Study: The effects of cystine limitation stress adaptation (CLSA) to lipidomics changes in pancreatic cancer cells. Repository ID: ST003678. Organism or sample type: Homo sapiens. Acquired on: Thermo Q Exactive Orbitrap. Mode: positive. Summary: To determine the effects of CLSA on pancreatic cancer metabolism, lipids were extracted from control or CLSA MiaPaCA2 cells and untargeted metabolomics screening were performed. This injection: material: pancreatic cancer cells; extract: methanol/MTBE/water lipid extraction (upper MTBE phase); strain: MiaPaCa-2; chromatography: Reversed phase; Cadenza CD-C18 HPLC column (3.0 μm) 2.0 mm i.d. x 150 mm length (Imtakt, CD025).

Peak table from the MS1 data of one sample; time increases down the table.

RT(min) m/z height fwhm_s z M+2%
15.50 277.1799 7.1e5 134 - -
15.50 251.1854 7.1e5 99 - -
15.50 434.3116 7.0e5 50 - -
15.50 329.0052 6.8e5 97 - -
15.50 510.2914 6.2e5 21 - -
15.50 349.2415 5.5e5 34 - -
15.54 393.3389 4.5e6 10 - -
15.54 661.5276 1.5e6 10 - -
15.54 734.5330 1.4e6 10 - -
15.54 702.5067 1.3e6 14 - -
15.54 404.3009 1.1e6 280 - -
15.54 142.1228 9.6e5 172 - -
15.54 194.1541 9.2e5 140 - -
15.54 188.1283 8.8e5 170 - -
15.54 444.2958 8.5e5 119 - -
15.54 183.1858 6.7e5 93 - -
15.54 272.1857 6.7e5 78 - -
15.54 370.2589 6.4e5 172 - -
15.54 564.3381 4.6e5 27 - -
15.58 244.1908 7.6e5 145 - -
15.58 562.3964 4.5e5 14 - -
15.58 288.2534 3.9e5 129 - -
15.64 697.3657 4.7e6 12 1 -
15.64 166.1228 8.7e5 225 - -
15.64 218.1388 5.4e5 150 - -
15.64 331.1865 4.8e5 21 - -
15.64 305.2154 3.6e5 72 - -
15.64 433.2547 3.4e5 36 - -
15.69 728.5227 5.2e6 15 1 -
15.69 198.1854 3.8e6 375 - -
15.69 153.1387 3.1e6 280 - -
15.69 330.2640 8.9e5 172 - -
15.69 223.2170 4.5e5 51 - -
15.69 185.2013 4.4e5 20 - -
15.75 274.2013 1.2e6 179 - -
15.75 145.1781 9.8e5 183 - -
15.75 690.5066 8.0e5 23 - -
15.75 195.1858 5.1e5 26 - -
15.75 184.2061 4.5e5 77 - -
15.79 184.1698 3.2e6 371 1 -
15.79 712.5279 1.9e6 11 - -
15.79 407.2837 1.1e6 31 - -
15.79 636.4962 9.4e5 11 - -
15.79 662.5122 8.1e5 14 - -
15.79 352.1968 5.5e5 57 - -
15.79 687.5432 5.3e5 11 - -
15.79 365.2368 4.0e5 29 - -
15.79 152.1071 3.8e5 18 - -
15.79 824.5791 3.7e5 24 - -
15.79 338.2175 3.5e5 65 - -
15.79 248.1858 3.4e5 23 - -
15.79 823.4693 3.3e5 11 - -
15.83 172.2060 5.5e6 374 - -
15.83 170.1540 3.4e6 318 1 -
15.83 358.2588 1.7e6 313 - -
15.83 181.1701 6.0e5 45 - -
15.83 375.2573 5.8e5 29 - -
15.83 335.2260 3.6e5 17 - -
15.83 405.3038 3.5e5 17 - -
15.88 418.2801 5.1e6 179 - -
15.88 446.3114 2.7e6 316 - -
15.88 336.2380 1.1e6 245 - -
15.88 474.3066 9.9e5 34 - -
15.88 464.2859 9.0e5 273 - -
15.88 594.3849 7.0e5 16 - -
15.88 306.2276 6.2e5 33 - -
15.88 478.3380 5.9e5 28 - -
15.88 182.9854 5.6e5 24 - -
15.88 458.3117 5.3e5 26 - -
15.88 466.2651 4.7e5 48 - -
15.88 465.3771 4.6e5 66 - -
15.88 226.2279 4.3e5 11 - -
15.88 465.3258 3.8e5 38 - -
15.88 610.3800 3.5e5 45 - -
15.88 578.3902 3.5e5 25 - -
15.88 270.2064 3.4e5 54 - -
15.88 472.2911 3.3e5 23 - -
15.93 212.2010 1.8e6 318 - -
15.93 167.1544 1.1e6 249 - -
15.93 430.3165 7.5e5 283 - -
15.93 719.5696 6.9e5 20 - -
15.93 522.3278 6.6e5 25 - -
15.93 425.4468 4.1e5 25 - -
15.93 220.1181 3.9e5 44 - -
15.93 196.2062 3.7e5 25 - -
15.93 788.6168 3.6e5 30 - -
15.93 234.1701 3.6e5 17 - -
15.97 876.5519 9.7e5 8 - -
15.97 227.1279 7.1e5 36 - -
15.97 800.5801 6.0e5 8 - -
15.97 330.1913 5.6e5 30 - -
15.97 142.1591 4.6e5 33 - -
15.97 479.3058 3.8e5 29 - -
15.97 154.1421 3.8e5 60 - -
16.02 726.5068 6.2e5 8 - -
16.02 154.1591 5.1e5 39 - -
16.02 202.1076 4.2e5 13 - -
16.02 167.1068 3.9e5 45 - -
16.06 826.5357 2.0e6 16 1 -
16.06 764.5444 1.9e6 13 - -
16.06 173.2095 7.5e5 60 - -
16.06 410.2391 6.3e5 9 - -
16.06 346.1863 4.5e5 18 - -
16.11 702.5072 2.0e6 16 1 -
16.11 226.2166 1.1e6 277 - -
16.11 700.4916 1.0e6 15 1 -
16.11 862.6061 5.4e5 10 - -
16.11 271.1542 4.8e5 15 - -
16.11 901.5627 4.0e5 26 - -
16.11 420.2232 3.5e5 34 - -
16.13 408.2961 6.2e5 54 - -
16.13 730.5286 3.7e5 13 - -
16.19 632.5286 5.4e6 11 - -
16.19 531.4083 5.1e6 11 - -
16.19 618.5129 2.5e6 11 - -
16.19 716.5231 1.1e6 33 - -
16.19 394.3469 1.1e6 11 - -
16.19 688.5272 7.0e5 11 - -
16.19 199.1887 6.9e5 78 - -
16.19 170.1904 4.5e5 16 - -
16.19 526.2862 3.9e5 84 - -
16.24 717.5546 3.0e6 12 - -
16.24 634.4812 2.9e6 12 1 -
16.24 156.1384 1.7e6 324 - -
16.24 414.2851 6.1e5 22 - -
16.24 158.1540 3.8e5 24 - -
16.29 776.5803 3.7e6 15 1 19
16.29 430.2802 8.1e5 19 - -
16.29 418.2438 6.9e5 24 - -
16.29 460.4153 5.4e5 17 - -
16.29 672.5778 5.2e5 15 - -
16.29 754.5735 3.7e5 15 - -
16.33 332.2068 1.7e6 314 - -
16.33 900.5598 1.1e6 28 - -
16.33 168.1748 5.3e5 116 - -
16.33 552.3378 4.2e5 19 - -
16.33 192.1749 3.8e5 79 - -
16.33 594.3854 3.8e5 12 - -
16.33 442.3168 3.7e5 54 - -
16.33 474.3430 3.3e5 42 - -
16.39 812.5230 6.0e6 12 - -
16.39 368.3888 3.2e6 12 - -
16.39 484.4517 2.5e6 12 - -
16.39 792.5536 1.7e6 21 1 -
16.39 766.5381 1.0e6 15 - -
16.39 435.2788 5.6e5 15 - -
16.39 520.3127 3.9e5 18 - -
16.39 378.2854 3.6e5 20 - -
16.44 495.5253 2.8e6 12 - -
16.44 394.4045 2.7e6 12 - -
16.44 548.4677 7.5e5 12 - -
16.44 447.3473 7.4e5 12 - -
16.44 588.4836 7.1e5 10 - -
16.44 227.2120 5.7e5 15 - -
16.44 199.2170 4.4e5 15 - -
16.44 578.3540 3.9e5 42 - -
16.44 795.5502 3.9e5 15 - -
16.50 209.2013 1.2e6 274 - -
16.50 852.5517 1.1e6 12 - -
16.50 737.4945 7.3e5 9 - -
16.50 242.2843 5.7e5 18 - -
16.50 493.3209 5.2e5 15 - -
16.50 477.3256 4.4e5 31 - -
16.50 255.1591 3.6e5 18 - -
16.54 716.5223 1.8e6 11 1 -
16.54 141.1387 7.9e5 15 - -
16.54 276.1444 7.5e5 28 - -
16.59 700.4886 2.0e6 9 - -
16.63 726.5044 3.0e6 11 - -
16.63 742.5386 1.9e6 19 - -
16.66 750.5648 3.3e6 11 - -
16.66 176.1292 7.9e5 14 - -
16.69 184.0730 8.0e5 21 - -
16.69 805.6432 7.6e5 14 - -
16.75 752.5202 3.9e6 22 1 -
16.75 834.5943 3.2e6 7 1 -
16.75 182.6332 1.2e6 8 - -
16.78 650.5122 4.2e6 10 1 -
16.78 730.4708 2.3e6 8 - -
16.78 804.5533 2.1e6 15 1 -
16.78 831.6586 1.4e6 8 - -
16.81 723.5411 2.0e6 8 - -
16.81 356.2433 6.2e5 11 - -
16.81 418.2435 4.5e5 43 - -
16.86 788.5229 5.7e6 13 1 -
16.86 402.2853 1.3e6 17 - -
16.88 860.6091 2.5e6 11 - -
16.88 332.2069 1.2e6 13 - -
16.88 344.2433 1.1e6 48 - -
16.88 217.1072 1.1e6 13 - -
16.88 290.1965 9.1e5 16 - -
16.88 266.1600 6.9e5 13 - -
16.88 173.2095 6.3e5 48 - -
16.88 374.2900 6.3e5 11 - -
16.88 404.3008 6.0e5 13 - -
16.88 227.1278 5.8e5 26 - -
16.94 728.5222 5.3e6 19 - -
16.94 153.1387 2.5e6 49 - -
16.94 390.2851 1.6e6 38 - -
16.94 376.2331 1.5e6 58 - -
16.94 420.3325 1.0e6 23 - -
16.94 209.2014 8.2e5 41 - -
16.94 316.1756 7.3e5 33 - -
16.94 386.2541 7.1e5 44 - -
16.94 788.5924 6.9e5 11 - -
16.99 814.5380 3.1e6 11 1 -
16.99 926.5757 2.8e6 13 1 -
16.99 376.2695 1.2e6 38 - -
16.99 197.2014 1.1e6 67 - -
16.99 743.5419 8.4e5 17 - -
16.99 335.1895 4.2e5 41 - -
16.99 466.2652 3.7e5 22 - -
17.04 834.5286 5.6e6 16 1 -
17.04 712.4916 4.4e6 7 - -
17.04 738.5426 1.9e6 12 - -
17.04 319.1947 4.2e5 41 - -
17.04 171.1016 4.0e5 26 - -
17.04 358.2227 3.8e5 38 - -
17.07 778.5351 4.1e6 12 1 -
17.07 900.5611 2.4e6 9 - -
17.07 364.2693 3.3e5 36 - -
17.10 764.5587 3.0e6 19 1 -
17.10 662.4759 2.9e6 19 1 -
17.10 672.5414 2.8e6 10 - -
17.10 790.5740 1.9e6 11 1 -
17.10 448.2907 1.4e6 38 - -
17.10 320.2069 1.2e6 22 - -
17.10 420.2958 1.0e6 27 - -
17.10 240.2322 9.0e5 27 - -
17.10 230.2115 7.3e5 58 - -
17.10 350.1813 4.3e5 23 - -
17.14 808.5141 2.0e6 16 1 -
17.14 374.2539 1.7e6 40 - -
17.14 318.2277 1.1e6 24 - -
17.14 292.1757 6.9e5 29 - -
17.14 767.5408 6.7e5 14 - -
17.14 244.1908 6.5e5 23 - -
17.14 260.1859 6.0e5 23 - -
17.14 464.2860 3.6e5 38 - -
17.20 692.5230 5.8e6 14 - -
17.20 390.2488 1.1e6 38 - -
17.20 746.5124 9.8e5 15 - -
17.20 476.3224 8.5e5 22 - -
17.20 372.2747 8.2e5 35 - -
17.20 145.1781 7.7e5 41 - -
17.20 360.2745 6.2e5 35 - -
17.20 180.1383 6.1e5 39 - -
17.20 464.3225 6.1e5 21 - -
17.20 185.1730 6.0e5 41 - -
17.20 416.3009 5.9e5 28 - -
17.20 432.2592 5.9e5 30 - -
17.20 422.2751 5.3e5 41 - -
17.25 388.2695 1.9e6 24 - -
17.25 402.2854 1.5e6 20 - -
17.25 348.2382 1.3e6 41 - -
17.25 304.2120 1.2e6 16 - -
17.25 364.2331 1.1e6 41 - -
17.25 330.2276 1.1e6 25 - -
17.25 194.1541 9.8e5 26 - -
17.25 149.0234 9.1e5 67 - -
17.25 141.1387 8.4e5 54 - -
17.25 400.2696 7.9e5 30 - -
17.25 520.3486 7.0e5 30 - -
17.25 141.0911 6.9e5 26 - -
17.25 364.2566 6.8e5 33 - -
17.25 829.5543 6.5e5 12 - -
17.25 492.4052 6.1e5 38 - -
17.25 460.3271 5.8e5 15 - -
17.25 506.3330 5.8e5 31 - -
17.25 449.2944 5.4e5 15 - -
17.30 406.2802 2.4e6 38 1 -
17.30 462.3065 2.2e6 44 1 -
17.30 212.2010 1.8e6 92 - -
17.30 802.5365 1.8e6 9 - -
17.30 346.2225 1.5e6 15 - -
17.30 288.2171 1.4e6 23 - -
17.30 464.3740 1.1e6 25 - -
17.30 776.5591 1.1e6 16 - -
17.30 810.6008 1.1e6 12 - -
17.30 358.2589 8.5e5 26 - -
17.30 274.2014 8.5e5 18 - -
17.30 169.1700 7.9e5 26 - -
17.30 474.3067 7.6e5 31 - -
17.30 213.2326 6.9e5 30 - -
17.30 302.2328 6.8e5 15 - -
17.30 183.1018 6.7e5 24 - -
17.30 330.2639 6.5e5 16 - -
17.30 316.2483 6.5e5 28 - -
17.30 504.3536 3.7e5 18 - -
17.30 388.2331 3.5e5 21 - -
17.30 216.1595 3.3e5 18 - -
17.35 418.2800 3.0e6 43 - -
17.35 738.5435 2.9e6 12 1 -
17.35 362.2537 2.3e6 23 - -
17.35 404.2646 2.0e6 43 - -
17.35 446.3114 1.9e6 30 - -
17.35 804.5522 1.8e6 20 1 -
17.35 360.2381 1.4e6 25 - -
17.35 798.5645 1.2e6 9 - -
17.35 350.2540 1.1e6 22 - -
17.35 492.3173 1.0e6 23 - -
17.35 142.1227 9.7e5 25 - -
17.35 334.2226 9.1e5 38 - -
17.35 374.2903 7.8e5 18 - -
17.35 446.2757 7.6e5 18 - -
17.35 444.2958 7.5e5 15 - -
17.35 251.1853 6.7e5 58 - -
17.35 416.2645 6.5e5 20 - -
17.35 246.1337 6.4e5 60 - -
17.35 536.3438 6.4e5 21 - -
17.35 242.2842 6.3e5 41 - -
17.35 314.2326 5.5e5 12 - -
17.35 402.2489 3.9e5 41 - -
17.35 450.3581 3.8e5 21 - -
17.35 272.2222 3.6e5 23 - -
17.40 662.5120 3.4e6 8 - -
17.40 764.5588 3.3e6 15 - -
17.40 776.5232 1.8e6 11 1 -
17.40 434.2751 1.7e6 41 - -
17.40 791.5417 1.4e6 11 - -
17.40 816.5898 1.2e6 8 - -
17.40 478.3018 1.0e6 18 - -
17.40 302.1963 9.9e5 43 - -
17.40 183.1858 7.5e5 11 - -
17.40 289.1648 4.1e5 24 - -
17.40 244.2272 3.7e5 22 - -
17.40 352.1967 3.4e5 18 - -
17.44 688.5271 2.5e6 14 1 -
17.44 790.5748 2.3e6 11 - -
17.44 380.2281 1.1e6 46 - -
17.44 907.5310 1.1e6 8 - -
17.44 885.5493 1.0e6 11 - -
17.44 390.2123 7.7e5 8 - -
17.44 394.2441 3.8e5 18 - -
17.44 304.2485 3.8e5 21 - -
17.44 276.1807 3.5e5 38 - -
17.49 725.3971 4.8e6 11 1 -
17.49 494.5664 4.6e6 11 - -
17.49 928.5913 3.1e6 13 1 -
17.49 452.2493 1.2e6 51 - -
17.49 835.5328 9.2e5 14 - -
17.49 338.3416 7.8e5 37 - -
17.49 419.3160 7.6e5 35 - -
17.49 244.1545 7.0e5 19 - -
17.49 376.1966 6.5e5 16 - -
17.49 364.1965 5.5e5 55 - -
17.54 167.1544 9.5e5 35 - -
17.54 363.2207 5.4e5 39 - -
17.54 235.1692 4.1e5 40 - -
17.58 648.5197 2.2e6 10 - -
17.58 277.1800 6.3e5 39 - -
17.58 450.2699 4.1e5 51 - -
17.61 736.5849 5.7e6 16 - -
17.61 826.5440 5.6e6 13 1 -
17.61 184.0730 5.9e5 30 - -
17.66 428.3082 5.6e6 8 - -
17.66 760.5128 4.7e6 12 1 -
17.66 836.5436 3.2e6 13 1 -
17.71 810.5288 3.3e6 12 - -
17.71 790.5385 2.7e6 13 - -
17.71 722.5122 2.5e6 15 1 -
17.71 215.1280 5.5e5 36 - -
17.76 734.4967 5.8e6 13 1 -
17.76 734.5693 1.5e6 13 - -
17.79 884.6157 5.4e6 11 1 -
17.79 715.5756 1.8e6 9 - -
17.79 392.2879 1.1e6 48 - -
17.82 854.5673 3.1e6 16 1 -
17.82 738.5303 2.0e6 11 - -
17.86 752.5586 2.1e6 12 - -
17.86 853.5626 2.0e6 12 - -
17.86 811.5927 2.0e6 9 - -
17.86 818.5656 1.3e6 14 - -
17.90 828.5511 3.9e6 20 1 -
17.90 790.5751 2.2e6 15 1 -
17.90 201.6407 1.9e6 10 - -
17.90 907.6905 1.5e6 14 - -
17.93 804.5905 4.2e6 11 - -
17.93 714.5427 2.3e6 23 - -
17.93 817.5578 1.2e6 18 - -
17.99 778.5747 5.6e6 14 1 -
17.99 786.5278 2.6e6 12 - -
17.99 676.5272 1.9e6 14 - -
17.99 676.4917 1.6e6 13 - -
17.99 778.5375 1.6e6 12 - -
17.99 702.5431 1.3e6 18 - -
17.99 408.2230 7.5e5 16 - -
17.99 290.1964 7.2e5 25 - -
17.99 244.1544 6.8e5 15 - -
17.99 836.5447 6.4e5 18 - -
17.99 181.1701 5.5e5 13 - -
17.99 688.4905 5.4e5 14 - -
17.99 335.1893 5.2e5 13 - -
18.04 742.5742 2.7e6 25 1 -
18.04 406.2802 2.1e6 18 - -
18.04 155.1543 2.0e6 93 - -
18.04 462.3064 2.0e6 23 - -
18.04 404.2645 1.7e6 16 - -
18.04 448.2904 1.7e6 21 - -
18.04 390.2851 1.5e6 16 - -
